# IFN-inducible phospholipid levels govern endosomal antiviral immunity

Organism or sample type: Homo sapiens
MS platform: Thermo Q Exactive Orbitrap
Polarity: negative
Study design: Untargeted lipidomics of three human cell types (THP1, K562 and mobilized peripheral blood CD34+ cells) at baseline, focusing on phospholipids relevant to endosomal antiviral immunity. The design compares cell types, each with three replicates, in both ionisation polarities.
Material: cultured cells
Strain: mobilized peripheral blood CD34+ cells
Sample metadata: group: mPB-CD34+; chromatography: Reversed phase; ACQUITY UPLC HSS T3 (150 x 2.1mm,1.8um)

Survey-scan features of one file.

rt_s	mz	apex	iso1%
671	779.5638	1.4e4	-
672	197.1183	1.1e4	-
672	751.5498	9.3e3	-
673	788.5841	3.5e4	-
673	943.5113	3.1e4	-
673	985.4794	2.5e4	-
673	473.2842	2.5e4	-
673	817.5798	2.3e4	-
673	851.6150	2.2e4	-
673	847.5849	2.0e4	-
673	718.3359	1.6e4	-
673	839.5594	1.5e4	-
673	519.1775	1.3e4	-
673	883.5859	1.1e4	-
673	154.0504	1.0e4	-
675	807.5912	4.1e4	-
675	411.0954	2.1e4	-
675	778.3939	1.8e4	-
675	616.3220	1.6e4	-
675	854.5964	1.5e4	-
675	402.1330	1.2e4	-
675	339.2339	1.2e4	-
675	151.0870	1.1e4	-
675	680.4076	1.1e4	-
675	240.9253	9.4e3	-
676	762.5679	3.6e4	-
676	946.5320	2.0e4	-
676	571.3385	1.4e4	-
676	567.3929	1.1e4	-
676	270.2166	1.0e4	-
678	722.5151	1.5e4	-
678	151.0506	9.5e3	-
679	423.4225	2.8e4	-
679	756.5883	2.6e4	-
679	814.5977	1.4e4	-
679	236.9307	1.2e4	-
680	803.6038	1.3e4	-
683	849.6004	3.3e4	-
683	822.5737	2.7e4	-
683	845.6135	2.3e4	-
683	483.3289	1.7e4	-
683	439.3808	1.6e4	-
683	283.2119	1.3e4	-
683	475.1766	1.3e4	-
683	717.5301	1.2e4	-
685	607.3661	1.8e4	-
685	643.3786	1.5e4	-
685	560.3119	9.0e3	-
687	198.9042	2.4e4	-
687	439.1267	1.5e4	-
687	237.9509	1.3e4	-
687	165.8369	1.1e4	-
689	509.3537	4.0e4	-
689	265.0121	1.2e4	-
689	959.6457	1.2e4	-
689	295.1384	1.1e4	-
689	200.9400	9.7e3	-
690	481.3323	4.1e4	-
690	778.6005	3.6e4	-
690	721.4534	3.4e4	-
690	323.1695	3.1e4	-
690	802.6009	2.3e4	-
690	194.9886	1.9e4	-
690	425.1114	1.8e4	-
690	246.8959	1.5e4	-
690	779.5625	1.4e4	-
690	848.5495	1.3e4	-
690	189.0167	1.3e4	-
690	724.5312	1.2e4	-
690	807.5525	1.2e4	-
692	171.8850	2.0e4	-
692	1396.9422	1.5e4	-
692	701.5978	1.4e4	-
692	481.1253	1.2e4	-
692	465.3267	1.1e4	-
692	757.4084	1.0e4	-
693	812.5825	1.2e4	-
693	1280.0015	1.1e4	-
694	939.6813	3.6e4	56
694	153.1028	3.2e4	-
694	925.6672	3.2e4	-
694	164.0825	2.8e4	-
694	151.0506	1.2e4	-
694	224.9329	1.1e4	-
694	214.1895	1.0e4	-
696	900.6348	3.1e4	-
696	643.4178	1.7e4	-
696	842.5944	1.4e4	-
696	753.5658	1.2e4	-
696	865.5925	1.2e4	-
697	789.5875	1.7e4	-
697	151.0871	1.6e4	-
697	1395.9377	1.3e4	-
698	570.3411	3.3e4	-
698	299.1499	2.9e4	-
698	886.6189	2.7e4	-
698	337.1857	2.0e4	-
698	191.8581	1.5e4	-
698	798.6573	1.4e4	-
698	926.6689	1.4e4	-
700	901.5935	1.6e4	-
700	220.8733	1.5e4	-
700	446.3581	1.4e4	-
700	215.0516	1.4e4	-
701	417.2121	3.1e4	-
701	1422.9581	2.5e4	59
701	850.6500	1.9e4	-
701	535.3872	1.6e4	-
701	393.2861	1.5e4	-
701	717.5300	1.3e4	-
701	1379.9952	1.2e4	-
703	821.5696	4.1e4	-
703	874.5662	3.0e4	64
703	763.4802	2.0e4	-
703	793.5740	1.8e4	-
703	665.3580	1.8e4	-
703	660.3696	1.8e4	-
703	735.4573	1.5e4	-
703	631.3502	1.5e4	-
703	482.3351	1.5e4	-
703	856.6542	1.3e4	-
703	154.0504	1.2e4	-
703	299.2602	1.2e4	-
704	584.3569	3.0e4	-
704	183.0112	2.6e4	-
704	797.6544	2.3e4	-
704	466.3040	2.2e4	-
704	379.2815	1.7e4	-
704	451.3110	1.7e4	-
704	236.0967	1.2e4	-
705	447.1357	3.5e4	-
705	1421.9550	3.1e4	-
705	777.5942	2.6e4	-
705	847.6505	2.6e4	-
705	750.5468	2.5e4	-
705	197.9065	2.1e4	-
705	1449.9767	1.8e4	-
705	815.5560	1.5e4	-
705	704.5627	1.3e4	-
705	561.3072	1.2e4	-
705	520.3534	1.2e4	-
707	655.3945	3.0e4	-
707	178.0983	2.6e4	-
707	588.3284	2.4e4	-
707	679.4057	2.3e4	48
707	895.6611	1.9e4	-
707	678.6071	1.9e4	-
707	883.5851	1.6e4	-
707	353.2171	1.5e4	-
707	190.0984	1.5e4	-
707	176.0826	1.4e4	-
707	1265.9861	1.4e4	-
707	811.5314	1.1e4	-
708	861.6438	4.2e4	-
708	1035.7339	3.7e4	51
708	559.3099	2.5e4	-
708	877.6307	1.7e4	-
708	693.5709	1.7e4	-
708	1008.7159	1.7e4	-
708	596.3746	1.6e4	-
708	749.5355	1.6e4	-
710	762.4773	3.9e4	-
710	705.5554	3.1e4	-
710	886.6573	3.1e4	-
710	799.6079	2.7e4	-
710	695.5979	2.1e4	-
711	1447.9709	4.0e4	83
711	283.1926	3.2e4	-
711	313.1760	3.0e4	-
711	498.1725	2.5e4	-
711	901.6381	1.9e4	-
711	656.3966	1.8e4	-
711	180.8593	1.5e4	-
711	718.3360	1.4e4	-
711	942.6531	1.4e4	-
711	249.8927	1.3e4	-
712	821.6421	3.8e4	-
712	642.3809	3.1e4	-
712	894.6588	3.0e4	-
712	841.5381	2.9e4	54
712	760.3828	2.4e4	52
712	1261.8199	2.2e4	-
712	842.6749	2.1e4	-
712	483.1535	2.0e4	-
712	856.6926	1.8e4	-
712	887.6216	1.5e4	-
712	919.6033	1.4e4	-
714	719.5378	3.5e4	-
714	657.5259	2.6e4	-
714	453.3965	2.2e4	-
714	684.5445	2.0e4	-
714	158.9386	1.4e4	-
715	494.3605	2.2e4	-
715	900.5952	1.8e4	-
715	641.5385	1.6e4	-
715	733.5533	1.6e4	-
715	264.9370	1.4e4	-
715	619.4640	1.1e4	-
717	865.5857	3.6e4	-
717	691.5397	3.4e4	-
